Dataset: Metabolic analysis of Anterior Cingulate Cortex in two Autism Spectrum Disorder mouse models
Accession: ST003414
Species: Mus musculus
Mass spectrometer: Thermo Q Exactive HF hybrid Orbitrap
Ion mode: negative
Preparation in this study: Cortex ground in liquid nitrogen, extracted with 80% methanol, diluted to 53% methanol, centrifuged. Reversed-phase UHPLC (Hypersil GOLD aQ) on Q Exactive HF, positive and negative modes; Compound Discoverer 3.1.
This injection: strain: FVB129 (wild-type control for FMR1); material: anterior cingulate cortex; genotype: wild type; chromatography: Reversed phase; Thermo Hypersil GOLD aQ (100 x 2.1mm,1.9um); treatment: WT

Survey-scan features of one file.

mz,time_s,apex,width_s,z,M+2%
381.2371,804,1.1e5,11,-,-
115.9431,805,2.8e5,5,-,-
401.3030,805,2.1e5,4,-,-
257.2127,805,1.8e5,4,-,-
116.9513,805,1.5e5,15,-,-
281.2128,805,1.5e5,6,-,-
276.2338,805,1.1e5,10,-,-
267.1971,805,3.6e5,4,1,-
196.0265,805,2.3e5,119,-,-
293.2131,806,1.1e6,6,-,-
291.1974,806,1.4e5,5,-,-
131.0140,806,6.9e5,233,-,-
445.2607,806,1.6e5,4,-,-
223.1709,806,1.0e5,3,-,-
598.3473,807,1.8e5,4,1,-
363.2546,807,1.3e5,5,-,-
163.0403,807,4.8e5,223,-,-
307.2286,807,1.3e5,4,-,-
596.3583,807,1.0e5,5,-,-
301.2180,809,5.2e5,3,1,-
230.1555,809,1.0e5,4,-,-
255.1972,809,4.1e5,4,1,-
116.9069,809,1.3e5,7,-,-
457.3196,810,1.6e5,6,-,-
391.2866,810,1.4e5,4,-,-
162.0439,811,3.4e5,202,-,-
115.9165,811,1.1e5,10,-,-
305.1798,811,1.1e5,4,-,-
333.2080,812,5.0e5,4,1,-
293.1801,812,2.5e5,3,-,-
287.2234,812,1.7e5,5,-,-
492.2744,812,1.4e5,8,-,-
303.0568,812,1.4e5,115,-,-
325.1492,813,2.3e5,4,-,-
357.2761,813,1.8e5,4,-,-
594.3424,813,9.8e4,7,-,-
291.1643,813,5.8e5,3,1,-
367.1626,813,2.6e5,9,1,-
381.3545,813,2.0e5,7,-,-
391.0893,813,1.3e5,3,-,-
115.9435,814,3.0e5,26,-,-
116.9517,814,1.5e5,23,-,-
348.2762,815,2.5e5,5,-,-
429.2766,815,3.3e5,4,1,-
494.2902,815,2.3e5,6,-,-
361.2058,815,1.7e5,6,-,-
341.2513,815,1.4e5,4,-,-
496.1114,815,2.7e5,7,1,-
396.1858,815,1.9e5,6,-,-
363.1855,815,1.2e5,5,-,-
340.2670,815,1.0e5,5,-,-
296.2601,816,7.9e5,8,1,-
223.1709,816,4.5e5,3,-,-
257.2127,816,3.7e5,4,-,-
278.2494,816,3.5e5,8,-,-
309.1751,816,2.0e5,3,-,-
115.9252,816,1.7e5,35,-,-
359.2232,816,1.6e5,5,-,-
223.2074,816,1.3e5,3,-,-
229.1814,816,1.0e5,20,-,-
440.1932,817,1.4e5,7,-,-
301.2179,817,6.7e5,5,1,-
363.2352,817,5.0e5,4,1,32
419.1542,817,3.0e5,5,1,-
118.9272,817,2.6e5,76,-,-
401.2315,817,2.1e5,4,-,-
362.2393,817,1.4e5,3,-,-
596.3588,817,1.2e5,6,-,-
435.1698,817,9.8e4,2,-,-
221.1553,818,3.2e5,7,-,-
315.1972,818,1.5e5,4,-,-
317.2129,819,7.3e5,4,1,25
267.1969,819,7.8e5,4,1,-
471.3352,819,3.0e5,7,1,-
116.9313,819,1.2e5,7,-,-
395.1543,820,1.6e5,5,-,-
302.2904,821,1.3e5,8,-,-
321.2440,821,4.4e5,10,1,-
310.2395,821,4.0e5,20,1,-
287.2235,821,3.2e5,4,-,-
235.1710,821,2.3e5,4,-,-
431.2448,821,1.3e5,4,-,-
305.1957,821,1.3e5,3,-,-
211.1708,822,7.4e5,10,-,-
281.1740,822,4.8e5,4,-,-
299.2233,822,3.3e5,7,-,-
376.1305,822,2.2e5,4,-,-
375.1330,822,2.1e5,4,-,-
261.1882,822,1.5e5,4,-,-
521.3710,823,1.0e6,4,1,-
363.0796,823,4.5e5,3,-,-
347.1516,823,2.1e5,4,-,-
116.9070,823,1.4e5,5,-,-
565.2322,823,9.9e4,7,-,-
237.1866,823,5.6e5,4,-,-
394.0198,823,1.7e5,3,-,-
357.2076,823,1.4e5,3,-,-
280.2370,823,1.2e5,62,-,-
293.2129,824,3.5e5,5,-,-
381.0873,824,2.4e5,15,-,-
386.1653,824,1.2e5,7,-,-
379.1571,824,1.1e5,6,-,-
314.2426,825,1.8e5,5,-,-
619.4449,825,1.3e5,3,-,-
255.1971,825,8.6e5,4,1,-
149.0100,825,8.6e5,5,-,-
311.2235,825,7.4e5,6,1,-
278.2494,825,5.6e5,5,1,-
285.2442,825,5.2e5,4,-,-
393.1786,825,3.0e5,10,-,-
166.0408,825,1.1e5,4,-,-
285.9567,825,1.1e5,64,-,-
516.2743,826,1.1e5,5,-,-
654.4215,827,4.0e5,5,1,-
313.1486,827,1.8e5,5,-,-
116.9522,827,1.4e5,17,-,-
335.1903,827,1.4e5,3,-,-
264.1974,827,1.2e5,20,-,-
297.0481,827,1.0e5,3,-,-
343.2285,828,8.5e5,5,1,-
640.4056,828,1.9e5,6,-,-
540.3776,828,1.8e5,5,-,-
455.3039,828,1.4e5,13,-,-
299.0272,828,1.0e5,4,-,-
315.2549,829,2.7e5,5,-,-
309.1749,829,2.6e5,5,-,-
820.3609,829,1.8e5,6,2,-
439.3437,829,1.8e5,11,-,-
291.1972,829,1.3e5,6,-,-
115.9161,830,1.4e5,7,-,-
324.2017,830,1.3e5,6,-,-
526.3621,830,9.8e4,4,-,-
234.1504,831,3.6e5,5,-,-
307.1953,831,2.1e5,19,-,-
591.4134,831,1.7e5,4,-,-
389.2013,831,1.2e5,5,-,-
429.2766,832,3.6e5,5,-,-
345.2441,832,3.2e5,4,-,-
381.3489,833,3.7e5,23,1,-
381.0724,833,2.9e5,22,-,-
287.2234,833,2.6e5,5,-,-
381.2366,833,2.3e5,11,-,-
538.2588,833,1.3e5,5,-,-
383.1394,833,1.1e5,29,-,-
309.2444,833,1.1e5,13,-,-
365.3434,834,1.6e5,26,-,-
321.2949,834,9.9e4,19,-,-
301.2180,835,3.6e5,4,-,-
237.1865,835,2.7e5,5,-,-
891.5970,835,1.6e5,41,-,-
381.1772,835,1.5e5,15,-,-
347.2601,836,5.8e5,9,1,-
412.3190,836,2.2e5,6,-,-
306.9079,836,1.7e5,4,-,-
293.2130,837,8.3e5,4,1,-
517.3548,837,3.7e5,5,1,-
249.1865,838,1.2e6,5,1,-
471.3350,838,3.7e5,7,1,-
500.2350,839,8.0e5,6,1,-
314.2341,839,3.9e5,5,-,-
391.1784,839,2.7e5,4,-,-
115.9230,840,2.8e5,40,-,-
129.0215,840,1.2e5,117,-,-
525.6663,841,2.3e5,5,2,-
669.4573,841,1.6e5,4,-,-
945.9062,841,1.2e5,5,-,-
341.2130,842,6.3e5,4,-,-
321.1752,842,5.1e5,4,-,-
281.2127,842,4.3e5,6,1,-
383.1935,842,2.8e5,12,1,-
427.0891,842,2.3e5,6,-,-
440.0411,842,2.2e5,9,-,-
443.0663,842,2.1e5,63,-,-
163.8408,842,1.5e5,40,-,-
442.0371,842,1.4e5,6,-,-
826.5623,842,1.0e5,37,-,-
343.2285,842,9.6e5,5,1,-
393.1725,842,6.0e5,5,1,-
381.1916,842,5.6e5,27,-,-
645.3275,842,3.3e5,4,-,-
279.1637,842,3.3e5,4,-,-
623.3459,842,3.3e5,4,-,-
115.8982,842,3.0e5,32,-,-
465.1034,842,2.1e5,4,-,-
365.1785,842,1.8e5,4,-,-
633.3695,842,1.5e5,4,-,-
488.1306,842,1.5e5,4,-,-
239.0341,842,1.5e5,114,-,-
487.1320,842,1.4e5,5,-,-
165.0360,842,1.2e5,32,-,-
1064.5221,842,1.1e5,8,-,-
102.7744,842,1.1e5,4,-,-
403.2684,842,9.9e4,4,-,-
345.1387,842,9.8e4,16,-,-
381.3407,843,3.5e5,9,-,-
619.4447,843,2.6e5,4,-,-
148.0283,843,2.3e5,152,-,-
397.1698,843,2.1e5,4,-,-
945.6850,843,1.6e5,4,-,-
183.0130,843,1.4e5,4,-,-
